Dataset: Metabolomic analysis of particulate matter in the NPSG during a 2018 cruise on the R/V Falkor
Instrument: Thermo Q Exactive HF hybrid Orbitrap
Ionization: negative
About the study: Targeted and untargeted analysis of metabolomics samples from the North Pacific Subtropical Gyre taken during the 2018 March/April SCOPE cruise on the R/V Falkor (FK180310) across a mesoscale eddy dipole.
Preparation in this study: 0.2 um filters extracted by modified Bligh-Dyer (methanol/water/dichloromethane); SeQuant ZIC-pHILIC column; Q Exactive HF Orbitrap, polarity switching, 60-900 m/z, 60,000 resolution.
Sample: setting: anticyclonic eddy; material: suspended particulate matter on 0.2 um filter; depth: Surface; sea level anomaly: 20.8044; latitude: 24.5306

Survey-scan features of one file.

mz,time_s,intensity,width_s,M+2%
873.713,1275,3.6e5,8,-
830.732,1275,3.5e5,7,-
838.726,1275,3.3e5,12,-
694.807,1275,2.9e5,8,-
376.907,1275,2.6e5,37,-
717.783,1275,2.5e5,8,-
505.849,1275,2.5e5,9,-
115.075,1275,2.5e5,35,-
808.756,1275,2.5e5,4,-
127.995,1275,2.1e5,16,-
523.859,1277,8.0e5,32,-
732.762,1277,6.5e5,22,-
782.075,1277,6.2e5,28,-
310.935,1277,3.6e5,64,-
60.947,1277,3.0e5,37,-
622.794,1277,2.8e5,17,-
270.921,1277,2.1e5,14,-
257.930,1277,2.0e5,10,-
186.971,1277,1.6e5,4,-
610.824,1278,4.7e5,16,-
652.817,1278,4.1e5,34,-
204.970,1278,3.7e5,30,-
782.410,1278,2.4e5,16,-
98.024,1278,2.0e5,7,-
803.071,1279,6.9e5,18,-
602.804,1279,4.8e5,15,-
394.929,1279,4.2e5,33,-
738.114,1279,4.0e5,12,-
97.039,1279,3.8e5,7,-
66.009,1279,2.7e5,9,-
458.859,1279,2.7e5,21,-
705.768,1279,2.4e5,14,-
500.893,1279,1.8e5,6,-
574.820,1280,6.6e5,61,-
143.990,1280,4.8e5,31,-
354.936,1280,4.4e5,28,-
885.694,1280,4.2e5,23,-
288.964,1280,3.9e5,36,-
663.275,1280,2.4e5,14,-
747.421,1280,2.4e5,9,-
87.008,1280,2.2e5,15,-
610.293,1280,1.9e5,5,-
61.017,1281,4.4e5,13,-
708.768,1281,4.0e5,25,-
342.883,1281,3.6e5,7,-
720.266,1281,3.5e5,6,-
159.067,1281,2.7e5,18,-
61.010,1281,2.0e5,8,-
777.759,1281,1.9e5,4,-
230.947,1281,7.9e5,28,-
81.990,1281,4.3e5,41,-
61.036,1281,2.4e5,8,-
730.089,1281,2.2e5,13,-
663.807,1282,7.4e5,22,-
705.799,1282,5.7e5,10,-
757.748,1282,4.3e5,19,-
293.920,1282,4.2e5,10,-
227.321,1282,3.4e5,11,-
445.890,1282,2.7e5,12,-
710.117,1282,2.5e5,11,-
99.005,1282,2.0e5,12,-
803.746,1282,1.8e5,6,-
808.060,1283,7.5e5,11,-
646.791,1283,7.4e5,10,-
800.729,1283,6.1e5,16,-
760.084,1283,5.3e5,6,-
787.719,1283,4.0e5,11,-
800.772,1283,3.9e5,7,-
810.071,1283,2.5e5,4,-
135.944,1283,2.5e5,39,-
60.967,1284,7.9e5,7,-
123.970,1284,6.7e5,13,-
389.385,1284,5.3e5,19,-
811.763,1284,4.7e5,7,-
697.440,1284,4.6e5,13,-
418.841,1284,4.0e5,17,-
61.017,1284,3.8e5,9,-
443.354,1284,3.8e5,17,-
805.737,1284,3.6e5,8,-
841.708,1284,3.3e5,23,-
168.961,1284,3.2e5,85,-
599.833,1284,2.5e5,7,-
379.918,1284,2.3e5,14,-
206.911,1284,1.9e5,7,-
157.051,1285,3.8e5,11,-
860.382,1285,2.7e5,11,-
101.988,1286,6.2e5,20,-
335.398,1286,4.2e5,16,-
288.896,1286,2.9e5,16,-
433.868,1286,2.8e5,28,-
61.115,1287,7.2e5,15,-
60.870,1287,6.7e5,15,-
146.979,1287,4.6e5,54,-
272.941,1287,3.1e5,32,-
363.895,1287,2.4e5,5,-
711.767,1287,2.0e5,14,-
164.955,1287,1.9e5,4,-
227.317,1288,3.7e5,9,-
780.232,1288,3.6e5,23,-
393.876,1288,3.1e5,31,-
